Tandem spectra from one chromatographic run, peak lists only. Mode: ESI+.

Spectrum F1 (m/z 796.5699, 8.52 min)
| mass | Intensity |
| :--- | :--- |
| 221.206 | 216 |
| 252.857 | 99 |
| 306.273 | 137 |
| 420.314 | 96 |
| 537.679 | 113 |
| 683.450 | 97 |
| 732.240 | 93 |
| 761.641 | 144 |
| 764.407 | 152 |
| 778.755 | 999 |
| 779.656 | 493 |
| 784.684 | 137 |
| 785.608 | 106 |
| 796.572 | 730 |

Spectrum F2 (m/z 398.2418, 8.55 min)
| mass | Intensity |
| :--- | :--- |
| 255.062 | 140 |
| 282.237 | 141 |
| 300.236 | 251 |
| 317.353 | 49 |
| 335.263 | 183 |
| 338.265 | 40 |
| 345.337 | 49 |
| 353.273 | 161 |
| 354.265 | 99 |
| 363.388 | 71 |
| 366.177 | 70 |
| 379.661 | 81 |
| 380.323 | 999 |
| 381.301 | 253 |

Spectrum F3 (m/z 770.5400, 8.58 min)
| mass | Intensity |
| :--- | :--- |
| 395.446 | 176 |
| 629.647 | 169 |
| 672.755 | 214 |
| 686.273 | 139 |
| 709.668 | 167 |
| 710.548 | 172 |
| 717.001 | 150 |
| 734.818 | 155 |
| 738.384 | 234 |
| 749.325 | 167 |
| 752.597 | 999 |
| 753.593 | 650 |
| 762.323 | 229 |
| 770.546 | 500 |

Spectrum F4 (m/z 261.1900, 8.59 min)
| mass | Intensity |
| :--- | :--- |
| 99.123 | 73 |
| 138.999 | 81 |
| 145.110 | 204 |
| 147.156 | 233 |
| 149.064 | 92 |
| 151.113 | 98 |
| 163.146 | 546 |
| 177.128 | 312 |
| 201.175 | 129 |
| 203.167 | 170 |
| 205.211 | 73 |
| 215.183 | 201 |
| 233.209 | 86 |
| 243.224 | 999 |

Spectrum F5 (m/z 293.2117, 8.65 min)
| mass | Intensity |
| :--- | :--- |
| 123.108 | 61 |
| 163.212 | 43 |
| 177.202 | 43 |
| 209.152 | 444 |
| 210.268 | 173 |
| 219.276 | 59 |
| 229.284 | 49 |
| 233.231 | 44 |
| 235.284 | 91 |
| 247.239 | 82 |
| 257.206 | 238 |
| 261.166 | 55 |
| 275.250 | 999 |
| 276.193 | 44 |

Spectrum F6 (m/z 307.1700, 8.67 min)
| mass | Intensity |
| :--- | :--- |
| 141.125 | 41 |
| 179.171 | 64 |
| 191.084 | 68 |
| 205.234 | 39 |
| 223.187 | 911 |
| 224.152 | 207 |
| 237.840 | 48 |
| 247.302 | 38 |
| 251.218 | 118 |
| 270.963 | 674 |
| 275.282 | 40 |
| 279.330 | 49 |
| 289.261 | 999 |
| 298.974 | 147 |

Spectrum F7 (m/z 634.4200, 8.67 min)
| mass | Intensity |
| :--- | :--- |
| 102.068 | 224 |
| 117.091 | 64 |
| 121.065 | 156 |
| 124.081 | 93 |
| 131.070 | 107 |
| 133.086 | 999 |
| 146.094 | 51 |
| 147.081 | 82 |
| 165.091 | 66 |
| 175.096 | 44 |
| 177.112 | 255 |
| 184.073 | 201 |
| 247.206 | 158 |
| 291.232 | 110 |

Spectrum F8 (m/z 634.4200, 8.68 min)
| mass | Intensity |
| :--- | :--- |
| 273.796 | 102 |
| 291.227 | 152 |
| 295.678 | 104 |
| 305.879 | 187 |
| 320.662 | 179 |
| 335.368 | 122 |
| 349.882 | 128 |
| 352.886 | 119 |
| 586.923 | 999 |
| 599.606 | 240 |
| 616.458 | 129 |
| 617.456 | 159 |
| 623.414 | 103 |
| 626.191 | 807 |

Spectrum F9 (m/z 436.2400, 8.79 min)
| mass | Intensity |
| :--- | :--- |
| 250.250 | 53 |
| 251.217 | 234 |
| 252.269 | 117 |
| 269.218 | 69 |
| 320.276 | 104 |
| 334.267 | 816 |
| 335.252 | 335 |
| 352.290 | 999 |
| 353.278 | 563 |
| 376.360 | 197 |
| 377.433 | 105 |
| 391.401 | 379 |
| 404.386 | 360 |
| 418.377 | 100 |

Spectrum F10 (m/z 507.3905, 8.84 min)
| mass | Intensity |
| :--- | :--- |
| 132.081 | 999 |
| 348.277 | 32 |
| 376.383 | 66 |
| 405.286 | 49 |
| 406.335 | 138 |
| 414.864 | 290 |
| 447.334 | 44 |
| 449.313 | 72 |
| 462.448 | 46 |
| 475.378 | 139 |
| 489.423 | 171 |
| 490.348 | 36 |
| 498.889 | 64 |
| 507.388 | 228 |

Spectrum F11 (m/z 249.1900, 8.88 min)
| mass | Intensity |
| :--- | :--- |
| 109.144 | 84 |
| 127.095 | 70 |
| 132.161 | 731 |
| 133.009 | 32 |
| 135.106 | 174 |
| 149.064 | 123 |
| 175.173 | 213 |
| 189.180 | 53 |
| 193.181 | 199 |
| 203.204 | 73 |
| 207.133 | 32 |
| 221.126 | 33 |
| 231.225 | 999 |
| 232.170 | 28 |

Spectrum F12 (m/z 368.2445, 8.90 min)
| mass | Intensity |
| :--- | :--- |
| 123.098 | 323 |
| 156.100 | 287 |
| 251.157 | 277 |
| 252.128 | 528 |
| 266.203 | 270 |
| 267.154 | 127 |
| 270.191 | 210 |
| 284.270 | 175 |
| 294.239 | 162 |
| 309.315 | 173 |
| 323.204 | 164 |
| 336.193 | 999 |
| 350.305 | 827 |
| 351.255 | 413 |

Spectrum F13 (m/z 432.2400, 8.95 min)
| mass | Intensity |
| :--- | :--- |
| 234.208 | 33 |
| 321.126 | 54 |
| 323.028 | 42 |
| 369.206 | 82 |
| 372.400 | 32 |
| 374.336 | 40 |
| 386.332 | 23 |
| 387.282 | 195 |
| 397.279 | 29 |
| 400.310 | 30 |
| 414.297 | 246 |
| 415.325 | 999 |

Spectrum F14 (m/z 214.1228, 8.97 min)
| mass | Intensity |
| :--- | :--- |
| 128.152 | 28 |
| 131.166 | 35 |
| 136.145 | 50 |
| 139.130 | 245 |
| 142.174 | 139 |
| 155.111 | 71 |
| 156.196 | 87 |
| 157.159 | 215 |
| 158.133 | 437 |
| 172.151 | 376 |
| 173.021 | 37 |
| 182.095 | 64 |
| 197.215 | 999 |
| 198.073 | 91 |

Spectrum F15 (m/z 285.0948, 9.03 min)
| mass | Intensity |
| :--- | :--- |
| 163.087 | 91 |
| 171.153 | 73 |
| 187.146 | 80 |
| 197.190 | 100 |
| 225.176 | 167 |
| 227.138 | 402 |
| 229.215 | 158 |
| 239.218 | 237 |
| 243.153 | 143 |
| 249.163 | 171 |
| 253.239 | 102 |
| 257.267 | 253 |
| 267.181 | 999 |
| 268.117 | 376 |

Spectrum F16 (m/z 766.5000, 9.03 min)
| mass | Intensity |
| :--- | :--- |
| 102.068 | 141 |
| 113.060 | 77 |
| 117.091 | 77 |
| 121.065 | 38 |
| 124.081 | 98 |
| 131.070 | 97 |
| 133.086 | 999 |
| 146.093 | 42 |
| 155.099 | 39 |
| 175.097 | 76 |
| 177.112 | 348 |
| 221.138 | 81 |
| 247.205 | 98 |
| 291.232 | 127 |

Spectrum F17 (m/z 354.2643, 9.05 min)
| mass | Intensity |
| :--- | :--- |
| 165.118 | 65 |
| 180.232 | 85 |
| 196.219 | 205 |
| 205.229 | 85 |
| 283.304 | 140 |
| 291.254 | 59 |
| 299.241 | 53 |
| 301.270 | 950 |
| 309.326 | 90 |
| 318.299 | 124 |
| 319.328 | 910 |
| 322.294 | 94 |
| 336.322 | 999 |
| 337.216 | 203 |

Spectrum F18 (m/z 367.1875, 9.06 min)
| mass | Intensity |
| :--- | :--- |
| 251.139 | 943 |
| 265.143 | 320 |
| 266.121 | 92 |
| 283.144 | 320 |
| 293.262 | 39 |
| 303.154 | 23 |
| 307.267 | 26 |
| 331.347 | 23 |
| 335.207 | 999 |
| 349.304 | 131 |

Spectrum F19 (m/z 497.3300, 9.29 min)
| mass | Intensity |
| :--- | :--- |
| 312.356 | 301 |
| 396.457 | 81 |
| 410.341 | 999 |
| 434.345 | 97 |
| 437.185 | 187 |
| 439.414 | 874 |
| 449.195 | 151 |
| 452.087 | 86 |
| 454.812 | 867 |
| 455.446 | 184 |
| 465.466 | 146 |
| 478.453 | 175 |
| 479.417 | 846 |
| 480.467 | 204 |

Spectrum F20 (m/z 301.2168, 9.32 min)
| mass | Intensity |
| :--- | :--- |
| 185.152 | 60 |
| 187.169 | 66 |
| 199.159 | 100 |
| 201.213 | 49 |
| 213.222 | 50 |
| 217.210 | 179 |
| 227.162 | 45 |
| 231.150 | 51 |
| 241.284 | 106 |
| 255.227 | 123 |
| 259.219 | 61 |
| 265.269 | 234 |
| 273.275 | 69 |
| 283.255 | 999 |

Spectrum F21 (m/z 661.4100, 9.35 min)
| mass | Intensity |
| :--- | :--- |
| 521.422 | 148 |
| 569.204 | 136 |
| 598.932 | 155 |
| 603.537 | 439 |
| 613.682 | 138 |
| 626.818 | 178 |
| 628.439 | 999 |
| 629.276 | 292 |
| 643.437 | 615 |
| 644.405 | 375 |
| 649.979 | 290 |
| 652.839 | 625 |
| 653.781 | 186 |
| 655.373 | 139 |

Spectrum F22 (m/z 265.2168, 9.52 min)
| mass | Intensity |
| :--- | :--- |
| 95.086 | 999 |
| 109.101 | 686 |
| 121.101 | 378 |
| 123.117 | 587 |
| 135.117 | 365 |
| 137.133 | 470 |
| 149.060 | 466 |
| 149.096 | 260 |
| 149.133 | 291 |
| 163.112 | 272 |
| 177.127 | 293 |
| 191.143 | 606 |
| 195.138 | 323 |
| 247.206 | 315 |

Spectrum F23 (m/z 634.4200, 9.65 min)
| mass | Intensity |
| :--- | :--- |
| 221.253 | 27 |
| 291.276 | 48 |
| 330.743 | 31 |
| 335.306 | 29 |
| 352.901 | 59 |
| 374.829 | 28 |
| 397.144 | 28 |
| 563.013 | 140 |
| 586.900 | 288 |
| 599.627 | 39 |
| 616.412 | 35 |
| 617.504 | 286 |
| 623.250 | 47 |
| 626.131 | 999 |

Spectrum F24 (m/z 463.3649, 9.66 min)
| mass | Intensity |
| :--- | :--- |
| 362.325 | 63 |
| 370.831 | 627 |
| 376.309 | 999 |
| 390.391 | 32 |
| 403.325 | 64 |
| 404.409 | 40 |
| 405.321 | 111 |
| 407.251 | 72 |
| 417.195 | 47 |
| 418.390 | 39 |
| 431.398 | 73 |
| 445.389 | 263 |
| 446.254 | 150 |
| 454.943 | 134 |

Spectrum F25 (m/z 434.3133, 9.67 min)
| mass | Intensity |
| :--- | :--- |
| 318.322 | 83 |
| 323.007 | 69 |
| 334.367 | 101 |
| 350.291 | 188 |
| 371.232 | 163 |
| 375.303 | 181 |
| 376.337 | 214 |
| 388.356 | 64 |
| 389.326 | 147 |
| 392.425 | 62 |
| 398.422 | 412 |
| 402.325 | 132 |
| 416.410 | 999 |
| 417.380 | 236 |

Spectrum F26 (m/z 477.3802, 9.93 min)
| mass | Intensity |
| :--- | :--- |
| 250.219 | 133 |
| 376.314 | 957 |
| 377.284 | 79 |
| 403.364 | 72 |
| 417.351 | 142 |
| 419.385 | 121 |
| 421.174 | 103 |
| 432.318 | 177 |
| 441.475 | 77 |
| 445.411 | 117 |
| 459.307 | 999 |
| 460.321 | 696 |
| 468.272 | 78 |
| 468.971 | 100 |

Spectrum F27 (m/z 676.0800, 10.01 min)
| mass | Intensity |
| :--- | :--- |
| 184.125 | 211 |
| 613.417 | 118 |
| 614.335 | 176 |
| 618.514 | 146 |
| 631.701 | 195 |
| 633.799 | 147 |
| 640.818 | 116 |
| 641.625 | 241 |
| 643.238 | 187 |
| 655.146 | 167 |
| 656.438 | 114 |
| 657.536 | 258 |
| 658.473 | 999 |
| 659.525 | 527 |

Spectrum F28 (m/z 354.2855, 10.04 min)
| mass | Intensity |
| :--- | :--- |
| 103.099 | 999 |
| 175.060 | 590 |
| 301.241 | 35 |
| 309.259 | 21 |
| 319.242 | 39 |
| 336.348 | 172 |
| 337.260 | 341 |

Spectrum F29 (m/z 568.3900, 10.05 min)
| mass | Intensity |
| :--- | :--- |
| 121.065 | 277 |
| 131.071 | 133 |
| 133.086 | 999 |
| 165.091 | 176 |
| 175.097 | 99 |
| 177.112 | 324 |
| 184.074 | 101 |
| 207.998 | 698 |
| 221.138 | 109 |
| 247.206 | 265 |
| 291.232 | 329 |
| 361.274 | 141 |
| 383.257 | 101 |
| 481.233 | 260 |

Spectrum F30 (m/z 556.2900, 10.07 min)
| mass | Intensity |
| :--- | :--- |
| 102.092 | 309 |
| 133.086 | 408 |
| 200.092 | 289 |
| 227.102 | 256 |
| 228.087 | 999 |
| 261.087 | 381 |
| 275.103 | 331 |
| 293.113 | 347 |
| 294.097 | 338 |
| 307.093 | 271 |
| 321.109 | 212 |
| 326.124 | 256 |
| 339.119 | 227 |
| 377.171 | 363 |

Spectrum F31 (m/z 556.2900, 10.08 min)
| mass | Intensity |
| :--- | :--- |
| 228.106 | 167 |
| 391.188 | 78 |
| 404.158 | 46 |
| 423.276 | 174 |
| 455.298 | 258 |
| 492.269 | 295 |
| 498.376 | 120 |
| 506.363 | 701 |
| 508.141 | 48 |
| 513.751 | 135 |
| 524.361 | 999 |
| 538.400 | 172 |
| 539.443 | 59 |
| 547.270 | 100 |

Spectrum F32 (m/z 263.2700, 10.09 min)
| mass | Intensity |
| :--- | :--- |
| 95.086 | 32 |
| 121.102 | 33 |
| 132.139 | 999 |
| 135.081 | 36 |
| 135.117 | 32 |
| 141.091 | 235 |
| 147.117 | 29 |
| 149.060 | 118 |
| 149.133 | 32 |
| 175.112 | 29 |
| 189.127 | 31 |
| 217.122 | 31 |
| 245.154 | 143 |
| 245.190 | 55 |

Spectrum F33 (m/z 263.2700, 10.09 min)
| mass | Intensity |
| :--- | :--- |
| 132.142 | 999 |
| 141.116 | 120 |
| 146.171 | 27 |
| 149.115 | 71 |
| 217.224 | 49 |
| 221.249 | 23 |
| 227.217 | 24 |
| 245.248 | 199 |

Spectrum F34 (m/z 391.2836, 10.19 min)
| mass | Intensity |
| :--- | :--- |
| 113.120 | 374 |
| 148.991 | 999 |
| 167.002 | 164 |
| 261.178 | 269 |
| 279.167 | 879 |
| 289.247 | 333 |
| 306.206 | 206 |
| 307.207 | 863 |
| 308.196 | 165 |
| 345.309 | 99 |
| 359.228 | 128 |
| 363.282 | 163 |
| 373.288 | 795 |
| 374.310 | 214 |

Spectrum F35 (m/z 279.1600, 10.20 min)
| mass | Intensity |
| :--- | :--- |
| 137.172 | 286 |
| 149.117 | 155 |
| 161.203 | 71 |
| 163.195 | 85 |
| 165.210 | 194 |
| 167.182 | 71 |
| 173.219 | 99 |
| 177.207 | 127 |
| 187.226 | 86 |
| 191.207 | 96 |
| 205.133 | 565 |
| 209.219 | 294 |
| 237.278 | 95 |
| 261.326 | 999 |

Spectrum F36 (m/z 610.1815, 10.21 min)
| mass | Intensity |
| :--- | :--- |
| 103.039 | 85 |
| 121.065 | 67 |
| 133.086 | 161 |
| 149.045 | 159 |
| 184.073 | 60 |
| 221.084 | 260 |
| 239.095 | 130 |
| 281.052 | 149 |
| 285.010 | 261 |
| 299.062 | 192 |
| 355.070 | 999 |
| 400.985 | 106 |
| 415.037 | 104 |
| 418.996 | 71 |

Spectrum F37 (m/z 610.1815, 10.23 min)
| mass | Intensity |
| :--- | :--- |
| 221.128 | 44 |
| 267.050 | 28 |
| 280.967 | 58 |
| 355.070 | 999 |
| 371.078 | 50 |
| 557.652 | 197 |
| 562.178 | 108 |
| 577.144 | 58 |
| 591.620 | 30 |
| 592.462 | 89 |
| 593.349 | 95 |
| 598.450 | 48 |
| 601.682 | 32 |
| 604.370 | 60 |

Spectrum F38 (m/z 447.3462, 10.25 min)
| mass | Intensity |
| :--- | :--- |
| 141.081 | 316 |
| 289.193 | 521 |
| 307.251 | 162 |
| 311.350 | 924 |
| 373.375 | 184 |
| 391.249 | 169 |
| 401.347 | 255 |
| 402.390 | 228 |
| 411.374 | 156 |
| 415.333 | 156 |
| 429.438 | 999 |
| 430.353 | 338 |
| 438.677 | 566 |
| 447.347 | 894 |

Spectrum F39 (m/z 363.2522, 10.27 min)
| mass | Intensity |
| :--- | :--- |
| 99.127 | 296 |
| 149.070 | 125 |
| 247.263 | 550 |
| 261.225 | 77 |
| 265.239 | 132 |
| 303.214 | 74 |
| 305.363 | 111 |
| 307.306 | 80 |
| 317.364 | 64 |
| 321.335 | 61 |
| 327.398 | 93 |
| 331.311 | 91 |
| 345.341 | 999 |
| 346.387 | 258 |

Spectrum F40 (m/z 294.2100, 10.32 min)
| mass | Intensity |
| :--- | :--- |
| 179.218 | 42 |
| 182.078 | 43 |
| 210.241 | 50 |
| 221.201 | 65 |
| 224.283 | 41 |
| 238.143 | 253 |
| 246.280 | 63 |
| 258.268 | 61 |
| 259.207 | 35 |
| 262.216 | 38 |
| 266.256 | 99 |
| 275.296 | 36 |
| 276.225 | 999 |
| 277.268 | 392 |

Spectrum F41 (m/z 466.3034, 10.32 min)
| mass | Intensity |
| :--- | :--- |
| 104.107 | 57 |
| 184.073 | 814 |
| 235.119 | 159 |
| 236.127 | 73 |
| 253.130 | 34 |
| 263.114 | 31 |
| 291.194 | 999 |
| 319.177 | 290 |
| 320.184 | 95 |
| 337.187 | 713 |
| 375.252 | 495 |
| 421.245 | 62 |
| 448.283 | 24 |
| 466.298 | 39 |

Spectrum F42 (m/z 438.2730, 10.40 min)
| mass | Intensity |
| :--- | :--- |
| 151.050 | 153 |
| 220.108 | 525 |
| 234.124 | 999 |
| 235.107 | 207 |
| 253.120 | 129 |
| 304.166 | 95 |
| 308.197 | 203 |
| 309.201 | 436 |
| 318.182 | 141 |
| 336.192 | 332 |
| 337.176 | 148 |
| 375.248 | 339 |
| 393.258 | 508 |
| 420.248 | 87 |

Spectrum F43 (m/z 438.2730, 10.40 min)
| mass | Intensity |
| :--- | :--- |
| 220.272 | 22 |
| 234.132 | 57 |
| 253.255 | 46 |
| 336.347 | 97 |
| 337.241 | 71 |
| 392.387 | 56 |
| 393.328 | 454 |
| 406.326 | 79 |
| 420.337 | 440 |
| 421.321 | 999 |
| 429.473 | 29 |

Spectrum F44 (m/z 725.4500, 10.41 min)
| mass | Intensity |
| :--- | :--- |
| 333.277 | 91 |
| 355.185 | 88 |
| 587.567 | 285 |
| 627.635 | 143 |
| 653.704 | 107 |
| 666.577 | 110 |
| 667.477 | 167 |
| 670.281 | 389 |
| 693.509 | 83 |
| 702.900 | 136 |
| 707.445 | 651 |
| 708.518 | 840 |
| 716.615 | 999 |
| 717.585 | 240 |

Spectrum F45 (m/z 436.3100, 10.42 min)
| mass | Intensity |
| :--- | :--- |
| 121.065 | 76 |
| 133.086 | 67 |
| 165.091 | 34 |
| 219.076 | 109 |
| 237.087 | 183 |
| 250.119 | 32 |
| 251.103 | 999 |
| 268.130 | 112 |
| 278.114 | 30 |
| 320.161 | 156 |
| 334.177 | 91 |
| 335.159 | 110 |
| 352.187 | 229 |
| 404.217 | 92 |

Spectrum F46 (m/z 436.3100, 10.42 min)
| mass | Intensity |
| :--- | :--- |
| 251.108 | 89 |
| 309.262 | 23 |
| 334.239 | 210 |
| 335.215 | 78 |
| 336.229 | 27 |
| 352.238 | 268 |
| 364.846 | 79 |
| 391.302 | 40 |
| 404.256 | 220 |
| 418.345 | 36 |
| 427.870 | 999 |

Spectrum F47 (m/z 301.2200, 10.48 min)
| mass | Intensity |
| :--- | :--- |
| 135.137 | 63 |
| 159.188 | 76 |
| 173.174 | 111 |
| 185.122 | 75 |
| 187.164 | 93 |
| 199.158 | 115 |
| 201.250 | 91 |
| 203.197 | 239 |
| 241.306 | 114 |
| 245.153 | 59 |
| 255.309 | 166 |
| 259.246 | 111 |
| 265.290 | 399 |
| 283.294 | 999 |

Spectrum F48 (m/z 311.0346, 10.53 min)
| mass | Intensity |
| :--- | :--- |
| 112.073 | 749 |
| 135.078 | 21 |
| 138.096 | 296 |
| 139.111 | 22 |
| 153.149 | 56 |
| 189.084 | 35 |
| 225.950 | 999 |
| 237.265 | 49 |
| 251.291 | 23 |
| 275.085 | 24 |
| 283.219 | 204 |
| 293.322 | 186 |

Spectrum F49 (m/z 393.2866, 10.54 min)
| mass | Intensity |
| :--- | :--- |
| 167.994 | 24 |
| 207.113 | 50 |
| 208.116 | 49 |
| 224.139 | 28 |
| 225.144 | 21 |
| 308.197 | 306 |
| 309.201 | 999 |
| 375.161 | 21 |
| 375.248 | 472 |
| 376.141 | 427 |
| 376.258 | 27 |

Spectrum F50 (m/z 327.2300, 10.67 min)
| mass | Intensity |
| :--- | :--- |
| 105.034 | 31 |
| 149.060 | 27 |
| 159.117 | 18 |
| 161.133 | 27 |
| 177.055 | 18 |
| 185.133 | 17 |
| 199.148 | 20 |
| 205.086 | 491 |
| 213.164 | 24 |
| 267.211 | 21 |
| 291.211 | 20 |
| 309.149 | 515 |
| 309.221 | 44 |
| 327.232 | 999 |

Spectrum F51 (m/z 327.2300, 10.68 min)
| mass | Intensity |
| :--- | :--- |
| 149.072 | 23 |
| 199.149 | 26 |
| 205.064 | 434 |
| 213.149 | 27 |
| 227.239 | 22 |
| 267.223 | 55 |
| 281.176 | 33 |
| 285.216 | 35 |
| 291.228 | 101 |
| 299.256 | 23 |
| 309.194 | 999 |

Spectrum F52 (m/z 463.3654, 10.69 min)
| mass | Intensity |
| :--- | :--- |
| 235.171 | 21 |
| 362.303 | 110 |
| 370.744 | 999 |
| 371.374 | 88 |
| 376.331 | 479 |
| 403.310 | 20 |
| 405.244 | 70 |
| 418.381 | 34 |
| 431.320 | 24 |
| 444.833 | 25 |
| 445.475 | 173 |
| 446.301 | 74 |
| 454.857 | 72 |

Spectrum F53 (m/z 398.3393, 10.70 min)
| mass | Intensity |
| :--- | :--- |
| 123.139 | 50 |
| 124.136 | 45 |
| 138.125 | 82 |
| 168.150 | 107 |
| 169.161 | 135 |
| 183.199 | 226 |
| 271.324 | 999 |
| 297.230 | 110 |
| 305.068 | 60 |
| 335.291 | 86 |
| 353.357 | 108 |
| 366.355 | 64 |
| 380.354 | 104 |
| 381.322 | 93 |

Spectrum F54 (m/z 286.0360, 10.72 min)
| mass | Intensity |
| :--- | :--- |
| 105.095 | 208 |
| 163.136 | 84 |
| 183.184 | 97 |
| 201.162 | 241 |
| 202.111 | 94 |
| 215.266 | 85 |
| 226.226 | 100 |
| 230.221 | 100 |
| 241.272 | 111 |
| 244.310 | 91 |
| 254.256 | 97 |
| 267.290 | 510 |
| 268.284 | 999 |
| 269.299 | 460 |

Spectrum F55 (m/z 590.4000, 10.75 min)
| mass | Intensity |
| :--- | :--- |
| 503.338 | 21 |
| 519.060 | 116 |
| 542.929 | 112 |
| 573.561 | 118 |
| 582.100 | 999 |
| 583.087 | 22 |

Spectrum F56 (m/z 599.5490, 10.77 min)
| mass | Intensity |
| :--- | :--- |
| 140.150 | 49 |
| 348.388 | 50 |
| 460.538 | 625 |
| 486.574 | 97 |
| 487.531 | 999 |
| 488.165 | 44 |
| 591.166 | 43 |

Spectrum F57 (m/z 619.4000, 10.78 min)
| mass | Intensity |
| :--- | :--- |
| 235.117 | 67 |
| 258.805 | 110 |
| 282.967 | 78 |
| 291.204 | 123 |
| 323.252 | 56 |
| 330.814 | 126 |
| 335.280 | 82 |
| 352.743 | 111 |
| 374.992 | 78 |
| 548.056 | 644 |
| 559.958 | 54 |
| 572.125 | 259 |
| 601.586 | 118 |
| 611.073 | 999 |

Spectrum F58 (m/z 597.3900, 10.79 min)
| mass | Intensity |
| :--- | :--- |
| 235.135 | 42 |
| 258.784 | 98 |
| 280.715 | 61 |
| 291.337 | 78 |
| 302.953 | 62 |
| 330.897 | 73 |
| 335.323 | 43 |
| 352.930 | 89 |
| 374.984 | 45 |
| 525.911 | 612 |
| 526.545 | 224 |
| 538.074 | 75 |
| 579.747 | 80 |
| 589.101 | 999 |

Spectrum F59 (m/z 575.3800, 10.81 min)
| mass | Intensity |
| :--- | :--- |
| 236.731 | 85 |
| 258.893 | 55 |
| 280.717 | 66 |
| 291.336 | 73 |
| 302.977 | 48 |
| 330.954 | 92 |
| 335.376 | 56 |
| 353.016 | 77 |
| 503.271 | 69 |
| 504.050 | 832 |
| 528.166 | 509 |
| 557.595 | 77 |
| 564.487 | 59 |
| 567.100 | 999 |

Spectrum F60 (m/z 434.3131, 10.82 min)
| mass | Intensity |
| :--- | :--- |
| 102.128 | 999 |
| 149.058 | 31 |
| 220.771 | 29 |
| 265.133 | 31 |
| 266.187 | 112 |
| 270.926 | 26 |
| 272.162 | 26 |
| 308.197 | 76 |
| 318.143 | 65 |
| 337.870 | 28 |
| 350.173 | 39 |
| 350.244 | 539 |
| 376.260 | 353 |
| 416.136 | 381 |

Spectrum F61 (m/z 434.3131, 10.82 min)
| mass | Intensity |
| :--- | :--- |
| 102.109 | 283 |
| 323.107 | 74 |
| 332.211 | 96 |
| 333.236 | 79 |
| 350.285 | 999 |
| 371.256 | 99 |
| 374.397 | 56 |
| 376.377 | 290 |
| 389.321 | 117 |
| 390.339 | 55 |
| 392.394 | 57 |
| 402.340 | 63 |
| 416.281 | 523 |
| 417.348 | 208 |

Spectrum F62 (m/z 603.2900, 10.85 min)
| mass | Intensity |
| :--- | :--- |
| 269.273 | 769 |
| 287.320 | 581 |
| 317.184 | 213 |
| 335.243 | 128 |
| 343.412 | 62 |
| 361.321 | 999 |
| 441.362 | 159 |
| 490.538 | 74 |
| 540.870 | 83 |
| 545.464 | 78 |
| 585.403 | 626 |
| 586.490 | 150 |
| 591.311 | 204 |
| 594.433 | 89 |

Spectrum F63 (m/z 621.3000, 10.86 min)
| mass | Intensity |
| :--- | :--- |
| 103.039 | 256 |
| 121.065 | 125 |
| 131.070 | 104 |
| 133.086 | 902 |
| 147.080 | 104 |
| 165.090 | 115 |
| 175.096 | 123 |
| 177.112 | 282 |
| 184.073 | 338 |
| 269.227 | 279 |
| 287.237 | 235 |
| 291.232 | 103 |
| 335.076 | 100 |
| 361.274 | 999 |

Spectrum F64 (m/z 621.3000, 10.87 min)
| mass | Intensity |
| :--- | :--- |
| 287.303 | 89 |
| 317.256 | 53 |
| 335.288 | 39 |
| 343.339 | 49 |
| 361.361 | 999 |
| 549.290 | 56 |
| 563.542 | 51 |
| 573.149 | 74 |
| 589.289 | 62 |
| 603.423 | 722 |
| 604.587 | 156 |
| 612.644 | 705 |
| 613.544 | 44 |
| 615.427 | 75 |

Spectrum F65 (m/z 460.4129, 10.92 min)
| mass | Intensity |
| :--- | :--- |
| 140.154 | 133 |
| 321.364 | 271 |
| 347.375 | 66 |
| 348.372 | 999 |
| 349.337 | 148 |
| 379.335 | 63 |
| 397.338 | 101 |
| 401.448 | 44 |
| 402.394 | 56 |
| 415.337 | 212 |
| 428.229 | 136 |
| 442.385 | 315 |
| 443.357 | 242 |
| 452.428 | 147 |

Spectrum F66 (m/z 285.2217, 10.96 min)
| mass | Intensity |
| :--- | :--- |
| 169.167 | 41 |
| 173.172 | 42 |
| 183.131 | 64 |
| 197.141 | 67 |
| 201.193 | 205 |
| 211.232 | 52 |
| 215.210 | 73 |
| 225.243 | 57 |
| 229.191 | 51 |
| 239.244 | 43 |
| 241.288 | 82 |
| 243.305 | 65 |
| 257.245 | 47 |
| 267.266 | 999 |

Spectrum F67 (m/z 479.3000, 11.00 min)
| mass | Intensity |
| :--- | :--- |
| 294.336 | 75 |
| 347.343 | 79 |
| 390.420 | 599 |
| 392.349 | 551 |
| 419.329 | 200 |
| 421.384 | 219 |
| 434.408 | 496 |
| 435.328 | 77 |
| 447.368 | 307 |
| 461.386 | 999 |
| 462.455 | 149 |
| 470.297 | 111 |
| 471.102 | 95 |
| 473.250 | 175 |

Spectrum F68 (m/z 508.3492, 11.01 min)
| mass | Intensity |
| :--- | :--- |
| 271.172 | 778 |
| 365.120 | 761 |
| 407.254 | 292 |
| 415.489 | 231 |
| 421.361 | 468 |
| 450.316 | 999 |
| 454.402 | 217 |
| 463.059 | 222 |
| 476.370 | 549 |
| 490.439 | 875 |
| 491.471 | 590 |
| 499.497 | 467 |
| 500.260 | 372 |
| 502.508 | 586 |

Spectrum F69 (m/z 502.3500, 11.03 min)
| mass | Intensity |
| :--- | :--- |
| 430.958 | 132 |
| 454.781 | 74 |
| 485.440 | 42 |
| 494.028 | 999 |
| 494.843 | 24 |
| 496.771 | 27 |

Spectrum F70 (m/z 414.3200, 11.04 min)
| mass | Intensity |
| :--- | :--- |
| 123.113 | 21 |
| 145.035 | 50 |
| 193.205 | 55 |
| 211.197 | 146 |
| 217.242 | 45 |
| 342.675 | 24 |
| 351.238 | 39 |
| 355.276 | 101 |
| 369.374 | 39 |
| 396.387 | 36 |
| 397.381 | 40 |
| 405.880 | 999 |

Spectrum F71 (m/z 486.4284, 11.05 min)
| mass | Intensity |
| :--- | :--- |
| 140.132 | 106 |
| 347.392 | 135 |
| 348.372 | 172 |
| 374.390 | 481 |
| 375.383 | 114 |
| 397.381 | 59 |
| 415.793 | 999 |
| 423.430 | 102 |
| 441.381 | 114 |
| 442.315 | 47 |
| 451.422 | 45 |
| 468.428 | 203 |
| 469.363 | 268 |
| 478.888 | 379 |

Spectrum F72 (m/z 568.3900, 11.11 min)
| mass | Intensity |
| :--- | :--- |
| 102.068 | 71 |
| 120.966 | 121 |
| 121.065 | 79 |
| 131.070 | 74 |
| 133.086 | 746 |
| 147.080 | 67 |
| 177.112 | 271 |
| 207.998 | 999 |
| 221.138 | 70 |
| 247.206 | 65 |
| 291.232 | 80 |
| 361.274 | 191 |
| 463.221 | 138 |
| 481.233 | 519 |

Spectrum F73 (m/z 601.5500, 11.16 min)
| mass | Intensity |
| :--- | :--- |
| 140.157 | 48 |
| 141.174 | 22 |
| 348.378 | 26 |
| 349.395 | 44 |
| 460.542 | 156 |
| 461.551 | 532 |
| 462.542 | 350 |
| 463.476 | 21 |
| 486.499 | 20 |
| 487.585 | 281 |
| 488.559 | 999 |
| 489.560 | 659 |

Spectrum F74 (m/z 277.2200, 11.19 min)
| mass | Intensity |
| :--- | :--- |
| 121.136 | 170 |
| 135.145 | 333 |
| 146.166 | 258 |
| 149.129 | 403 |
| 155.153 | 551 |
| 163.178 | 178 |
| 165.180 | 244 |
| 177.159 | 110 |
| 179.176 | 574 |
| 203.188 | 113 |
| 221.165 | 774 |
| 231.245 | 244 |
| 241.276 | 364 |
| 259.247 | 999 |

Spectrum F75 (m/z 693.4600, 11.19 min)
| mass | Intensity |
| :--- | :--- |
| 102.068 | 108 |
| 103.039 | 741 |
| 121.065 | 207 |
| 131.071 | 201 |
| 133.086 | 999 |
| 147.065 | 114 |
| 165.091 | 161 |
| 175.097 | 164 |
| 177.112 | 354 |
| 247.206 | 179 |
| 248.210 | 103 |
| 277.216 | 183 |
| 291.232 | 279 |
| 292.236 | 196 |

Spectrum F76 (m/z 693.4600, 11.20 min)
| mass | Intensity |
| :--- | :--- |
| 177.044 | 47 |
| 251.912 | 52 |
| 273.824 | 50 |
| 291.283 | 88 |
| 323.379 | 55 |
| 335.392 | 75 |
| 352.895 | 71 |
| 388.008 | 50 |
| 550.444 | 81 |
| 629.097 | 207 |
| 645.726 | 335 |
| 675.556 | 307 |
| 676.513 | 863 |
| 685.147 | 999 |

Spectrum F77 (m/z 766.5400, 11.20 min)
| mass | Intensity |
| :--- | :--- |
| 121.065 | 107 |
| 131.070 | 137 |
| 133.086 | 999 |
| 147.081 | 76 |
| 165.091 | 116 |
| 175.097 | 92 |
| 177.112 | 304 |
| 191.107 | 52 |
| 209.117 | 53 |
| 221.138 | 59 |
| 247.206 | 298 |
| 273.221 | 76 |
| 291.232 | 539 |
| 335.258 | 61 |

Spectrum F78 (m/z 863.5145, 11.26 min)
| mass | Intensity |
| :--- | :--- |
| 335.250 | 166 |
| 529.582 | 234 |
| 603.543 | 293 |
| 608.661 | 254 |
| 678.774 | 358 |
| 697.620 | 231 |
| 740.824 | 256 |
| 752.624 | 187 |
| 784.657 | 265 |
| 828.604 | 501 |
| 829.917 | 222 |
| 833.556 | 201 |
| 845.757 | 999 |
| 846.642 | 515 |

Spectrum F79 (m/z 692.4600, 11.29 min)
| mass | Intensity |
| :--- | :--- |
| 235.149 | 58 |
| 279.207 | 46 |
| 291.307 | 107 |
| 323.279 | 57 |
| 335.349 | 74 |
| 367.278 | 31 |
| 411.364 | 28 |
| 455.404 | 29 |
| 499.461 | 29 |
| 549.438 | 104 |
| 573.559 | 34 |
| 629.487 | 35 |
| 675.503 | 999 |
| 676.106 | 48 |

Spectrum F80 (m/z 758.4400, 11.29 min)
| mass | Intensity |
| :--- | :--- |
| 116.071 | 99 |
| 131.071 | 35 |
| 133.086 | 215 |
| 149.045 | 224 |
| 184.073 | 999 |
| 221.085 | 119 |
| 225.043 | 105 |
| 281.051 | 207 |
| 299.062 | 230 |
| 341.019 | 112 |
| 344.975 | 38 |
| 355.071 | 91 |
| 359.029 | 230 |
| 415.038 | 122 |

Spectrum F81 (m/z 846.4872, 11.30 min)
| mass | Intensity |
| :--- | :--- |
| 90.925 | 280 |
| 117.932 | 254 |
| 133.086 | 559 |
| 184.073 | 999 |
| 247.205 | 297 |
| 265.209 | 249 |
| 273.145 | 342 |
| 287.271 | 271 |
| 288.273 | 281 |
| 302.343 | 264 |
| 394.439 | 260 |
| 629.854 | 295 |
| 665.098 | 256 |
| 668.644 | 274 |

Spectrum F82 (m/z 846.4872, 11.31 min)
| mass | Intensity |
| :--- | :--- |
| 627.682 | 161 |
| 661.770 | 974 |
| 683.619 | 205 |
| 702.558 | 148 |
| 711.841 | 193 |
| 759.487 | 148 |
| 774.377 | 156 |
| 787.959 | 137 |
| 795.636 | 143 |
| 814.492 | 218 |
| 815.449 | 226 |
| 828.624 | 999 |
| 829.633 | 334 |
| 837.393 | 144 |

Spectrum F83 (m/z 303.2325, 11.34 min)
| mass | Intensity |
| :--- | :--- |
| 183.162 | 30 |
| 187.139 | 39 |
| 189.194 | 34 |
| 201.202 | 108 |
| 205.203 | 32 |
| 215.176 | 28 |
| 219.206 | 45 |
| 221.235 | 26 |
| 233.206 | 59 |
| 243.276 | 60 |
| 247.234 | 32 |
| 257.235 | 91 |
| 267.266 | 298 |
| 285.276 | 999 |

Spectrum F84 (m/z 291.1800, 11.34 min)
| mass | Intensity |
| :--- | :--- |
| 123.114 | 25 |
| 165.187 | 26 |
| 169.153 | 55 |
| 175.180 | 36 |
| 189.193 | 25 |
| 193.135 | 27 |
| 217.035 | 21 |
| 221.246 | 75 |
| 235.123 | 999 |
| 245.224 | 62 |
| 249.309 | 32 |
| 263.148 | 22 |
| 263.814 | 33 |
| 273.278 | 273 |

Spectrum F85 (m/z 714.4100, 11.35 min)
| mass | Intensity |
| :--- | :--- |
| 444.369 | 171 |
| 599.670 | 211 |
| 605.506 | 176 |
| 634.704 | 510 |
| 656.695 | 200 |
| 658.293 | 188 |
| 674.864 | 783 |
| 678.463 | 231 |
| 679.560 | 277 |
| 682.361 | 217 |
| 695.949 | 198 |
| 696.757 | 999 |
| 697.563 | 712 |
| 705.770 | 782 |

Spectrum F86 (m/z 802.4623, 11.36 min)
| mass | Intensity |
| :--- | :--- |
| 106.948 | 361 |
| 133.086 | 658 |
| 184.073 | 999 |
| 272.897 | 336 |
| 292.138 | 336 |
| 296.323 | 355 |
| 414.825 | 350 |
| 431.946 | 348 |
| 462.270 | 342 |
| 534.269 | 340 |
| 590.006 | 368 |
| 644.245 | 341 |
| 686.280 | 364 |
| 758.945 | 401 |

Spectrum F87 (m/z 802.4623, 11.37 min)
| mass | Intensity |
| :--- | :--- |
| 353.066 | 163 |
| 617.642 | 402 |
| 669.298 | 137 |
| 696.540 | 147 |
| 728.359 | 149 |
| 740.437 | 133 |
| 742.447 | 153 |
| 762.571 | 132 |
| 767.015 | 151 |
| 770.676 | 231 |
| 779.954 | 184 |
| 784.690 | 999 |
| 785.642 | 444 |
| 793.869 | 332 |

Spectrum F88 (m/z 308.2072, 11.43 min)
| mass | Intensity |
| :--- | :--- |
| 125.154 | 37 |
| 164.153 | 45 |
| 188.213 | 43 |
| 207.202 | 56 |
| 218.271 | 64 |
| 248.224 | 67 |
| 250.235 | 49 |
| 252.259 | 69 |
| 253.265 | 94 |
| 266.299 | 46 |
| 272.277 | 217 |
| 276.292 | 296 |
| 290.245 | 999 |
| 291.181 | 265 |

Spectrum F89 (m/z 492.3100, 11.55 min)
| mass | Intensity |
| :--- | :--- |
| 184.066 | 999 |
| 184.891 | 37 |
| 440.033 | 46 |
| 474.369 | 848 |
| 475.248 | 29 |
| 483.428 | 26 |
| 484.030 | 48 |

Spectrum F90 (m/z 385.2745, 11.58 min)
| mass | Intensity |
| :--- | :--- |
| 91.054 | 725 |
| 93.070 | 812 |
| 95.086 | 573 |
| 105.070 | 637 |
| 107.086 | 438 |
| 109.065 | 320 |
| 117.070 | 460 |
| 119.086 | 667 |
| 121.101 | 324 |
| 131.086 | 601 |
| 133.101 | 468 |
| 145.101 | 427 |
| 159.117 | 303 |
| 385.270 | 999 |

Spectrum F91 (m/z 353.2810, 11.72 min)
| mass | Intensity |
| :--- | :--- |
| 230.250 | 77 |
| 231.123 | 109 |
| 251.168 | 55 |
| 255.111 | 54 |
| 265.245 | 57 |
| 269.227 | 49 |
| 279.290 | 49 |
| 293.302 | 62 |
| 295.227 | 54 |
| 297.183 | 57 |
| 307.327 | 101 |
| 317.315 | 138 |
| 335.306 | 999 |
| 336.322 | 329 |

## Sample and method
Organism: Mus musculus; MERS coronavirus
Mass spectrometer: LTQ Orbitrap Velos
Preparation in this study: MPLEx chloroform/methanol extraction of lung homogenate; lipid (organic) phase analysed by LC-MS/MS on an LTQ Orbitrap Velos, positive mode, HSS T3 column.
Treatment: icMERS-CoV MA1 infection, 5x10^4 pfu
Strain: C57BL/6J-hDPP4
Material: lung
Dose: 5x10^4 pfu
Method: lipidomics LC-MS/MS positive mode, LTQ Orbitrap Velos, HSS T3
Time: day 2
Study: Mouse lung lipidome response to an icMERS coronavirus MM001
Keywords: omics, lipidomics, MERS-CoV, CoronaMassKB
